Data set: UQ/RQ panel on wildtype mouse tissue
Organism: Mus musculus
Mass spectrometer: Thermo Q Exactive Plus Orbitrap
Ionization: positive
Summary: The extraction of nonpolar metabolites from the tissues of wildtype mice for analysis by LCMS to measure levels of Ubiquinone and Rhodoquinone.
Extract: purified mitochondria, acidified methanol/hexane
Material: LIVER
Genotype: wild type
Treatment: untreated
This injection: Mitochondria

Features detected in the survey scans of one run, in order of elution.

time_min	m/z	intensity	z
7.53	938.718	1.7e4	-
7.53	887.710	1.6e4	-
7.53	811.562	1.6e4	-
7.54	941.709	4.3e4	-
7.54	605.419	1.8e4	-
7.55	865.671	2.0e4	-
7.58	872.724	5.9e4	-
7.59	857.773	2.0e4	-
7.59	738.528	1.8e4	-
7.59	792.592	1.7e4	-
7.62	908.804	2.5e4	-
7.62	661.504	1.8e4	1
7.64	710.516	1.8e4	-
7.65	913.712	3.6e4	1
7.65	907.676	3.0e4	-
7.65	873.726	2.7e4	-
7.65	811.577	1.8e4	-
7.65	796.525	1.7e4	-
7.66	710.506	1.8e4	-
7.66	601.474	1.6e4	-
7.69	682.487	1.8e4	-
7.71	605.419	1.8e4	-
7.72	702.520	2.0e4	-
7.72	748.556	1.7e4	-
7.73	907.661	3.6e4	-
7.73	915.689	2.9e4	-
7.73	933.688	2.8e4	-
7.73	865.663	2.0e4	-
7.73	788.611	2.0e4	1
7.73	944.720	1.9e4	-
7.73	938.724	1.9e4	-
7.73	908.676	1.9e4	-
7.73	916.681	1.7e4	-
7.74	874.783	1.9e4	-
7.74	889.666	1.9e4	1
7.74	914.721	1.7e4	-
7.74	886.710	1.6e4	-
7.75	902.840	1.9e4	-
7.75	808.582	1.7e4	-
7.75	774.586	1.6e4	-
7.76	640.592	3.8e4	-
7.79	638.614	4.4e4	-
7.80	702.534	1.8e4	-
7.81	872.752	1.6e4	-
7.84	666.638	4.2e4	-
7.85	810.568	3.0e4	-
7.85	767.532	1.9e4	-
7.86	806.567	2.6e4	-
7.86	879.619	2.5e4	1
7.86	834.595	2.3e4	-
7.86	938.725	2.1e4	-
7.86	759.576	2.1e4	-
7.86	782.565	2.1e4	-
7.86	809.582	2.0e4	-
7.86	727.458	1.9e4	-
7.86	886.703	1.7e4	-
7.87	912.715	3.5e4	-
7.87	639.604	2.2e4	-
7.87	667.641	2.0e4	-
7.87	811.584	1.9e4	-
7.87	934.701	1.8e4	-
7.88	750.522	2.3e4	-
7.91	890.827	1.8e4	-
7.91	905.855	1.7e4	-
7.92	872.734	1.9e4	-
7.92	793.586	1.6e4	-
7.93	661.501	1.9e4	-
7.93	726.455	1.9e4	-
7.95	932.869	2.3e4	-
7.96	642.516	2.2e4	-
7.96	931.867	1.7e4	-
7.97	870.715	3.3e4	-
7.97	865.667	2.4e4	1
7.97	936.710	2.2e4	-
7.97	944.709	1.6e4	-
7.97	841.674	1.6e4	-
7.98	883.674	4.1e4	-
7.98	631.549	2.8e4	1
7.98	879.603	2.2e4	-
7.98	811.578	2.2e4	-
7.98	886.701	2.0e4	-
7.98	899.749	2.0e4	-
7.98	925.746	1.9e4	-
7.98	792.582	1.7e4	-
7.98	807.565	1.6e4	-
7.99	677.483	1.7e4	-
8.01	933.702	1.9e4	-
8.02	751.525	2.2e4	-
8.02	927.716	1.8e4	-
8.02	907.872	1.8e4	-
8.02	872.750	1.6e4	-
8.03	669.424	1.7e4	-
8.03	942.700	2.0e4	-
8.03	933.868	1.8e4	-
8.03	738.524	1.8e4	-
8.03	834.588	1.7e4	-
8.03	907.848	1.7e4	-
8.04	649.447	1.6e4	1
8.04	925.739	1.9e4	-
8.04	702.521	1.7e4	-
8.05	750.523	2.4e4	-
8.05	937.716	3.2e4	1
8.05	908.682	2.3e4	-
8.05	879.610	2.2e4	-
8.05	899.737	2.1e4	-
8.05	945.724	2.1e4	1
8.05	936.699	1.9e4	-
8.05	944.715	1.9e4	-
8.05	767.529	1.8e4	-
8.05	639.605	1.7e4	-
8.05	916.678	1.6e4	-
8.06	885.696	3.2e4	-
8.06	871.724	3.1e4	-
8.06	870.717	2.9e4	-
8.06	785.584	2.2e4	-
8.06	702.412	2.1e4	-
8.06	886.711	1.8e4	-
8.06	905.659	1.7e4	-
8.06	693.477	1.7e4	-
8.06	835.586	2.4e4	-
8.06	732.556	2.1e4	-
8.06	788.613	2.0e4	-
8.06	617.469	1.6e4	-
8.06	878.809	1.8e4	-
8.06	927.722	1.7e4	-
8.07	601.470	1.6e4	-
8.08	731.483	2.1e4	-
8.08	787.606	2.3e4	-
8.08	811.583	1.9e4	-
8.08	610.615	5.1e4	-
8.08	885.693	3.1e4	-
8.08	835.580	2.3e4	-
8.09	933.692	2.9e4	-
8.09	841.676	1.7e4	-
8.09	881.795	1.7e4	-
8.09	861.596	1.6e4	1
8.09	690.525	1.7e4	-
8.10	899.750	1.9e4	-
8.10	723.509	2.4e4	-
8.11	881.631	1.8e4	-
8.11	730.565	2.2e4	-
8.11	939.717	2.1e4	1
8.11	933.708	2.0e4	1
8.11	808.576	1.8e4	-
8.11	700.555	1.7e4	-
8.11	943.708	2.8e4	-
8.12	935.684	2.6e4	-
8.12	866.672	1.7e4	-
8.13	924.754	3.0e4	-
8.13	915.693	2.6e4	-
8.13	935.704	2.4e4	-
8.13	889.668	1.7e4	-
8.13	677.485	1.7e4	-
8.13	942.703	1.7e4	-
8.13	967.710	1.6e4	1
8.13	905.657	1.6e4	-
8.13	744.578	1.6e4	-
8.14	732.551	1.9e4	-
8.14	677.478	1.8e4	-
8.14	751.524	1.7e4	-
8.14	746.560	1.7e4	-
8.14	788.613	2.0e4	-
8.14	702.521	1.8e4	-
8.14	753.511	1.7e4	-
8.14	938.718	1.7e4	-
8.14	738.522	1.6e4	-
8.14	958.881	1.6e4	-
8.15	879.604	1.9e4	-
8.15	669.422	1.8e4	-
8.15	601.467	1.7e4	-
8.15	753.509	1.7e4	-
8.15	761.598	2.1e4	-
8.15	710.514	2.0e4	-
8.16	835.597	2.6e4	-
8.16	931.855	2.3e4	-
8.17	906.864	3.3e4	-
8.17	879.609	2.2e4	-
8.17	918.688	2.0e4	-
8.17	945.721	1.9e4	-
8.17	615.586	5.9e4	-
8.17	871.726	2.5e4	-
8.17	939.724	2.1e4	1
8.17	948.284	2.0e4	-
8.17	938.710	1.8e4	-
8.17	656.524	1.6e4	-
8.18	883.668	4.2e4	-
8.18	918.697	3.5e4	-
8.18	621.441	3.3e4	-
8.18	941.701	2.7e4	-
8.18	660.494	2.2e4	-
8.18	835.581	2.0e4	-
8.18	908.673	1.9e4	-
8.18	899.743	1.9e4	-
8.18	927.189	1.9e4	1
8.18	811.580	1.8e4	-
8.18	916.682	1.7e4	-
8.18	702.531	1.8e4	-
8.18	782.570	1.9e4	-
8.19	638.602	2.9e4	-
8.19	930.859	3.8e4	-
8.20	615.574	5.7e4	-
8.20	656.533	1.6e4	-
8.20	673.527	1.6e4	-
8.20	784.724	2.4e4	-
8.20	686.530	2.0e4	-
8.20	879.616	1.9e4	-
8.20	761.585	1.8e4	-
8.20	808.574	1.7e4	-
8.20	732.554	2.0e4	-
8.20	935.860	1.8e4	-
8.21	751.527	2.1e4	-
8.21	761.598	1.9e4	-
8.21	936.841	1.8e4	-
8.21	645.504	1.7e4	-
8.21	710.510	1.8e4	-
8.21	677.485	1.6e4	-
8.21	783.721	4.2e4	-
8.21	892.684	3.6e4	-
8.21	909.684	3.4e4	-
8.21	870.717	3.2e4	-
8.21	924.762	3.2e4	-
8.21	835.586	2.4e4	-
8.21	911.261	2.2e4	-
8.21	945.729	2.2e4	-
8.21	905.656	2.0e4	-
8.21	738.522	1.7e4	-
8.22	949.283	1.8e4	-
8.22	638.604	3.0e4	-
8.22	731.483	2.0e4	-
8.22	907.874	1.9e4	-
8.22	704.518	1.8e4	-
8.22	762.563	1.7e4	-
8.22	761.582	2.0e4	-
8.22	809.582	1.7e4	-
8.22	689.523	1.6e4	-
8.23	935.843	2.4e4	-
8.24	951.786	4.4e4	-
8.24	906.846	3.2e4	-
8.24	865.670	2.4e4	1
8.24	811.581	2.1e4	-
8.24	938.723	1.8e4	-
8.24	916.683	1.7e4	-
8.24	942.708	1.6e4	-
8.24	884.683	2.8e4	-
8.24	931.867	2.0e4	-
8.24	767.531	1.7e4	-
8.25	614.491	2.2e4	-
8.25	967.725	2.1e4	-
8.25	710.511	2.0e4	-
8.25	753.510	1.8e4	-
8.25	906.862	3.0e4	-
8.25	936.845	1.8e4	-
8.26	910.793	3.1e4	-
8.26	673.538	1.7e4	-
8.26	638.615	2.8e4	-
8.26	879.624	2.2e4	1
8.26	911.258	1.8e4	-
8.26	702.535	1.7e4	-
8.26	645.510	1.8e4	-
8.26	841.680	1.6e4	-
8.27	943.714	3.5e4	1
8.27	935.706	3.2e4	-
8.27	933.694	3.1e4	-
8.27	702.413	2.4e4	-
8.27	969.735	2.4e4	-
8.27	788.614	2.3e4	-
8.27	931.683	2.1e4	-
8.27	899.752	2.1e4	-
8.27	863.623	1.8e4	-
8.27	889.673	1.8e4	-
8.27	914.720	1.8e4	-
8.27	836.585	1.7e4	-
8.27	887.686	1.6e4	-
8.27	904.843	5.8e4	1
8.27	811.573	1.8e4	-
8.27	751.537	1.7e4	-
8.27	952.785	3.1e4	1
8.28	601.467	1.6e4	-
8.28	672.529	3.6e4	1
8.28	661.498	2.4e4	-
8.28	751.520	1.7e4	-
8.29	906.863	3.3e4	-
8.30	701.404	3.7e4	-
8.30	915.688	2.9e4	-
8.30	908.682	2.6e4	-
8.30	841.669	1.9e4	-
8.30	934.697	1.9e4	-
8.30	810.573	3.2e4	1
8.30	905.836	3.1e4	-
8.30	635.463	3.1e4	-
8.30	729.412	3.0e4	-
8.30	899.747	2.6e4	-
8.30	881.635	2.3e4	-
8.30	870.725	2.1e4	-
8.30	669.423	2.0e4	-
8.30	682.486	1.9e4	-
8.30	939.719	2.4e4	-
8.30	967.737	2.3e4	-
8.30	881.647	2.1e4	1
8.30	886.703	2.0e4	1
8.30	649.446	1.9e4	-
8.30	677.482	1.8e4	-
8.30	807.562	1.7e4	-
8.30	751.526	1.9e4	-
8.30	762.564	1.9e4	-
8.30	738.520	1.6e4	-
8.31	909.794	5.1e4	1
8.31	932.868	3.3e4	1
8.31	879.612	2.2e4	-
8.31	727.462	1.8e4	1
8.31	748.553	1.9e4	-
8.31	836.580	1.6e4	1
8.31	638.602	3.4e4	-
8.32	913.703	2.0e4	-
8.32	601.474	1.7e4	-
8.32	605.419	1.8e4	-
8.32	792.576	1.7e4	-
8.33	933.692	3.0e4	-
8.33	967.731	2.5e4	-
8.33	782.564	2.1e4	-
8.33	938.726	2.0e4	-
8.33	905.644	1.9e4	-
8.33	936.714	1.8e4	-
8.33	907.673	4.2e4	-
8.33	898.748	3.4e4	-
8.33	909.682	3.3e4	-
8.33	924.760	2.6e4	-
8.33	871.728	2.5e4	-
8.33	661.504	2.1e4	-
8.33	796.528	1.9e4	-
8.33	945.723	1.8e4	-
8.33	906.846	3.2e4	-
8.33	767.531	1.7e4	-
8.33	889.661	1.6e4	-
8.33	883.675	2.4e4	1
8.34	868.698	3.0e4	-
8.34	702.534	2.1e4	-
8.34	808.578	1.7e4	-
8.34	882.656	1.7e4	-
8.34	866.682	1.6e4	-
8.34	762.563	1.9e4	-
8.34	659.516	1.7e4	-
8.34	617.470	1.7e4	-
8.35	910.793	3.0e4	-
8.35	907.856	2.0e4	-
8.36	881.636	2.0e4	-
8.36	727.462	1.8e4	-
8.36	808.579	1.8e4	-
8.36	907.872	1.8e4	-
8.36	792.571	1.6e4	-
8.36	879.623	2.6e4	-
8.36	871.725	2.6e4	-
8.36	910.695	2.2e4	-
8.36	886.704	1.7e4	-
8.36	748.557	1.7e4	-
8.37	759.575	2.4e4	-
8.37	841.679	1.8e4	-
8.38	792.586	1.7e4	-
8.38	878.833	2.5e4	-
8.38	785.586	2.4e4	-
8.39	918.703	2.3e4	-
8.39	883.674	2.1e4	-
8.39	808.570	1.6e4	-
8.39	726.455	2.0e4	-
8.39	901.744	1.8e4	-
8.39	702.534	1.7e4	1
8.39	880.618	1.7e4	-
8.40	905.860	1.7e4	-
8.40	773.431	1.7e4	-
8.40	792.572	1.7e4	-
8.41	918.691	1.9e4	-
8.41	883.774	2.9e4	-
8.42	810.573	3.4e4	-
8.43	677.490	1.9e4	-
8.43	899.753	4.8e4	1
8.43	727.456	1.8e4	-
8.43	659.512	1.8e4	-
8.44	941.710	3.1e4	1
8.44	788.617	2.0e4	-
8.44	886.704	1.8e4	-
8.44	889.671	1.7e4	-
8.44	639.605	1.7e4	-
8.45	906.845	2.9e4	-
8.45	645.508	1.8e4	-
8.45	751.531	1.7e4	-
8.45	939.720	2.5e4	-
8.45	787.605	2.0e4	-
8.45	605.527	1.6e4	-
8.46	882.665	1.7e4	-
8.46	785.584	2.3e4	-
8.46	881.633	2.0e4	-
8.46	811.575	1.9e4	-
8.47	879.619	2.1e4	1
8.47	710.512	2.0e4	-
8.47	835.589	2.8e4	-
8.47	605.419	2.2e4	-
8.47	938.725	1.6e4	-
8.47	905.664	1.6e4	-
8.47	614.489	3.0e4	-
8.47	879.620	2.1e4	-
